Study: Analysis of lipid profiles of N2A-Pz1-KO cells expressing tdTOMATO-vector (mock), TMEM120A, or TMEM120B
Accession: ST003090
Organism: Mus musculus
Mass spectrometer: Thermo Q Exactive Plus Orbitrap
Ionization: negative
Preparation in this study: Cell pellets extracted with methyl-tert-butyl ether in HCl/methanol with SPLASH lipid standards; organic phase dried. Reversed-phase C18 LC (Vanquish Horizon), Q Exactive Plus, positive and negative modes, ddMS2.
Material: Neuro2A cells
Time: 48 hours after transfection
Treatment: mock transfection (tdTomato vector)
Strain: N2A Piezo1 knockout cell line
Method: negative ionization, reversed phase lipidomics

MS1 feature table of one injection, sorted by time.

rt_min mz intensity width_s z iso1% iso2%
13.47 608.393 8.7e4 5 - - -
13.47 949.602 8.2e4 10 - - -
13.47 263.035 8.1e4 7 - - -
13.47 504.390 7.8e4 5 - - -
13.47 560.463 7.5e4 8 - - -
13.47 477.358 7.1e4 12 - - -
13.47 768.294 6.1e4 8 - - -
13.47 848.548 5.3e4 4 - - -
13.48 535.360 3.5e5 9 - - -
13.48 218.031 3.0e5 7 - - -
13.48 819.552 2.7e5 13 - - -
13.48 735.555 2.2e5 16 - - -
13.48 488.895 1.9e5 37 - - -
13.48 846.343 1.6e5 12 1 52 -
13.48 394.377 1.2e5 18 - - -
13.48 844.515 9.4e4 9 1 70 -
13.48 843.555 8.9e4 10 - - -
13.48 792.251 8.7e4 7 - - -
13.48 521.360 8.4e4 7 - - -
13.48 206.007 7.9e4 16 - - -
13.48 813.587 7.9e4 10 - - -
13.48 533.382 7.4e4 9 - - -
13.48 573.466 7.0e4 5 - - -
13.48 389.270 7.0e4 11 - - -
13.48 351.221 6.4e4 6 - - -
13.48 592.398 6.1e4 4 - - -
13.48 828.226 6.1e4 7 - - -
13.48 313.078 5.6e4 10 - - -
13.48 270.252 4.3e4 9 - - -
13.49 337.236 2.5e5 11 - - -
13.49 820.513 2.3e5 7 1 56 -
13.49 825.586 1.4e5 12 - - -
13.49 562.375 1.3e5 7 - - -
13.49 676.502 1.0e5 12 - - -
13.49 495.363 9.9e4 8 - - -
13.49 563.371 9.6e4 9 - - -
13.49 899.605 9.4e4 13 1 56 -
13.49 298.156 9.2e4 15 - - -
13.49 720.483 7.4e4 8 - - -
13.49 241.145 6.9e4 20 - - -
